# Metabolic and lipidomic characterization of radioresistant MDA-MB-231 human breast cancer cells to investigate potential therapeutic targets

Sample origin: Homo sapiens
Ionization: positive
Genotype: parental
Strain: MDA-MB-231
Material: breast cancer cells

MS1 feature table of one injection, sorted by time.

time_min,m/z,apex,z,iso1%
1.10,830.7,1.5e4,-,-
1.10,799.6,2.3e4,-,-
1.10,833.5,1.6e4,-,-
1.10,793.4,1.6e4,-,-
1.10,744.7,1.5e4,-,-
1.10,1168.2,1.8e4,-,-
1.10,617.1,1.7e4,-,-
1.10,607.8,1.6e4,-,-
1.10,835.5,1.6e4,-,-
1.10,770.5,1.6e4,-,-
1.10,897.3,1.5e4,-,-
1.10,768.1,1.5e4,-,-
1.10,1034.3,1.4e4,-,-
1.10,592.8,2.9e4,-,-
1.10,733.1,2.1e4,-,-
1.10,579.2,2.0e4,-,-
1.10,623.2,2.0e4,-,-
1.10,598.3,1.9e4,-,-
1.10,613.7,1.8e4,-,-
1.10,776.0,1.7e4,-,-
1.10,795.9,1.6e4,-,-
1.10,808.2,1.6e4,-,-
1.10,1037.7,1.5e4,-,-
1.10,719.4,1.5e4,-,-
1.10,1055.8,1.5e4,-,-
1.10,629.0,1.5e4,-,-
1.10,592.5,2.5e4,-,-
1.10,772.8,2.0e4,-,-
1.10,613.1,1.9e4,-,-
1.10,684.2,1.7e4,-,-
1.10,614.1,1.7e4,-,-
1.10,1035.1,1.6e4,-,-
1.10,835.0,1.6e4,-,-
1.10,1033.6,1.6e4,-,-
1.10,639.7,1.5e4,-,-
1.10,580.1,1.5e4,-,-
1.11,1013.8,2.8e4,-,-
1.11,817.7,2.5e4,-,-
1.11,1111.3,1.8e4,-,-
1.11,630.8,1.5e4,-,-
1.11,687.1,1.5e4,-,-
1.11,777.8,1.4e4,-,-
1.11,609.7,2.6e4,-,-
1.11,776.1,1.9e4,-,-
1.11,641.2,1.8e4,-,-
1.11,625.2,1.8e4,-,-
1.11,812.6,1.6e4,-,-
1.11,600.9,1.5e4,-,-
1.11,734.8,3.0e4,-,-
1.11,684.0,2.7e4,1,61
1.11,614.8,2.1e4,-,-
1.11,820.8,1.9e4,-,-
1.11,832.3,1.5e4,-,-
1.11,766.5,1.5e4,-,-
1.11,704.5,2.3e4,-,-
1.11,1014.0,2.1e4,-,-
1.11,641.1,1.9e4,-,-
1.11,799.4,1.7e4,-,-
1.11,824.3,1.4e4,-,-
1.12,576.6,2.3e4,-,-
1.12,895.4,2.2e4,-,-
1.12,592.3,2.1e4,-,-
1.12,757.8,1.9e4,-,-
1.12,704.7,1.6e4,-,-
1.12,640.0,1.5e4,-,-
1.12,750.4,1.5e4,-,-
1.12,944.5,1.4e4,-,-
1.12,790.7,1.9e4,1,55
1.12,537.2,1.7e4,-,-
1.12,816.9,2.6e4,-,-
1.12,796.4,1.7e4,-,-
1.12,626.0,1.6e4,-,-
1.12,580.9,1.6e4,-,-
1.12,1036.5,1.5e4,-,-
1.12,671.7,1.4e4,-,-
1.12,906.3,2.0e4,-,-
1.12,581.1,1.6e4,-,-
1.12,562.1,1.5e4,-,-
1.13,800.1,3.0e4,-,-
1.13,1072.2,1.8e4,-,-
1.13,781.7,1.8e4,-,-
1.13,735.5,1.7e4,-,-
1.13,533.1,1.4e4,-,-
1.13,762.4,3.1e4,-,-
1.13,579.3,2.3e4,-,-
1.13,768.5,2.3e4,-,-
1.13,612.7,2.2e4,-,-
1.13,684.0,1.8e4,-,-
1.13,816.2,1.8e4,-,-
1.13,809.4,1.6e4,-,-
1.13,643.0,1.4e4,-,-
1.13,624.3,1.8e4,-,-
1.13,835.6,1.7e4,-,-
1.13,591.2,1.6e4,-,-
1.13,1054.8,1.5e4,-,-
1.13,598.5,1.5e4,-,-
1.13,746.6,2.7e4,1,60
1.13,564.0,2.0e4,-,-
1.13,687.8,1.9e4,-,-
1.13,986.2,1.6e4,-,-
1.13,629.0,1.4e4,-,-
1.13,774.5,2.6e4,-,-
1.13,794.6,2.2e4,-,-
1.13,522.7,1.7e4,-,-
1.13,826.0,1.5e4,-,-
1.13,706.8,1.4e4,-,-
1.14,593.0,3.0e4,-,-
1.14,790.8,2.0e4,-,-
1.14,686.8,1.7e4,-,-
1.14,607.6,1.7e4,-,-
1.14,1039.8,1.7e4,1,71
1.14,733.5,3.1e4,-,-
1.14,580.4,1.7e4,-,-
1.14,624.4,1.7e4,-,-
1.14,796.8,1.4e4,-,-
1.14,782.6,2.6e4,-,-
1.14,814.7,2.1e4,-,-
1.14,642.6,1.5e4,-,-
1.14,895.8,2.4e4,-,-
1.14,806.1,1.8e4,-,-
1.14,799.1,1.8e4,-,-
1.14,806.3,1.8e4,-,-
1.14,590.8,1.7e4,-,-
1.14,797.4,1.6e4,-,-
1.14,640.3,1.5e4,-,-
1.14,1169.4,1.5e4,1,107
1.15,825.1,2.2e4,-,-
1.15,584.9,2.0e4,-,-
1.15,718.8,1.7e4,-,-
1.15,703.7,1.7e4,-,-
1.15,1042.3,1.6e4,-,-
1.15,779.5,1.5e4,-,-
1.15,808.9,1.5e4,-,-
1.15,1070.2,1.5e4,-,-
1.15,577.7,2.5e4,-,-
1.15,798.8,2.0e4,-,-
1.15,894.9,2.0e4,-,-
1.15,685.0,1.5e4,-,-
1.15,626.1,1.5e4,-,-
1.15,785.9,2.7e4,-,-
1.15,791.6,1.8e4,1,54
1.15,783.9,1.7e4,-,-
1.15,790.2,2.1e4,1,77
1.15,825.0,2.1e4,-,-
1.15,1008.9,2.0e4,-,-
1.15,790.2,2.0e4,-,-
1.15,826.1,1.8e4,1,59
1.15,592.2,1.7e4,-,-
1.15,1037.6,1.5e4,-,-
1.15,595.8,2.5e4,-,-
1.15,611.7,2.3e4,-,-
1.15,791.0,1.8e4,-,-
1.16,785.2,2.5e4,-,-
1.16,810.6,2.1e4,-,-
1.16,896.2,2.1e4,-,-
1.16,816.4,2.1e4,-,-
1.16,773.1,1.6e4,-,-
1.16,584.9,2.1e4,-,-
1.16,744.5,1.9e4,-,-
1.16,607.7,1.8e4,-,-
1.16,734.0,1.7e4,-,-
1.16,628.2,1.5e4,1,55
1.16,768.5,2.6e4,-,-
1.16,985.3,2.3e4,-,-
1.16,824.7,1.8e4,-,-
1.16,504.6,1.7e4,-,-
1.16,798.2,1.6e4,-,-
1.16,580.5,1.6e4,-,-
1.16,750.4,1.4e4,-,-
1.16,704.5,2.9e4,-,-
1.16,762.5,2.4e4,-,-
1.16,759.1,2.2e4,-,-
1.16,814.7,2.2e4,-,-
1.16,748.4,1.9e4,-,-
1.16,1059.6,1.8e4,1,52
1.16,1034.8,1.8e4,-,-
1.16,754.6,1.7e4,-,-
1.16,684.2,1.7e4,-,-
1.16,686.2,1.6e4,-,-
1.16,834.0,1.5e4,-,-
1.16,565.2,1.4e4,-,-
1.16,704.5,2.1e4,-,-
1.16,564.4,1.9e4,-,-
1.16,817.4,1.8e4,-,-
1.16,822.5,1.7e4,-,-
1.16,780.5,1.6e4,1,60
1.16,835.4,1.4e4,-,-
1.16,752.5,1.4e4,-,-
1.17,612.9,2.3e4,-,-
1.17,776.4,2.0e4,1,66
1.17,896.7,1.9e4,-,-
1.17,607.1,1.9e4,-,-
1.17,773.5,1.9e4,-,-
1.17,1037.9,1.8e4,-,-
1.17,606.8,1.5e4,-,-
1.17,935.3,1.5e4,-,-
1.17,532.1,2.8e4,-,-
1.17,1045.5,2.6e4,-,-
1.17,1122.1,2.1e4,-,-
1.17,576.3,2.0e4,-,-
